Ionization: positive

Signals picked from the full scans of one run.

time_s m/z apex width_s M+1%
819 403.234 9.8e1 9 34
819 422.377 4.9e1 18 -
819 329.162 6.2e1 14 -
819 434.285 3.2e1 4 -
820 454.380 3.6e1 4 -
820 182.964 9.2e1 46 -
820 425.212 4.4e1 3 -
820 165.988 3.3e1 27 -
821 139.989 1.2e2 70 -
821 790.601 6.5e1 18 50
821 639.283 3.0e1 17 -
822 424.386 6.1e1 5 -
822 158.968 4.4e1 6 -
822 186.977 7.2e1 15 -
822 410.363 6.5e1 5 -
823 223.991 5.8e1 10 18
823 482.409 5.5e1 3 -
823 158.001 4.4e1 5 -
823 141.962 3.9e1 7 -
823 513.443 3.8e1 7 -
824 438.389 6.2e1 14 -
824 335.279 4.3e1 19 -
824 791.600 3.7e1 8 -
824 412.395 3.3e1 7 -
824 149.023 3.2e1 14 -
824 498.399 4.6e1 4 -
824 556.443 4.0e1 13 -
825 424.381 6.6e1 9 -
825 158.005 4.0e1 4 -
825 115.967 4.5e1 56 -
826 141.986 4.9e1 3 -
826 498.404 3.9e1 9 -
826 878.648 3.5e1 19 -
826 113.966 3.4e1 18 -
827 186.982 5.9e1 10 -
827 436.392 5.2e1 24 -
828 746.571 8.0e1 14 -
828 379.300 3.1e1 2 -
828 542.432 3.1e1 16 -
828 141.983 7.0e1 5 -
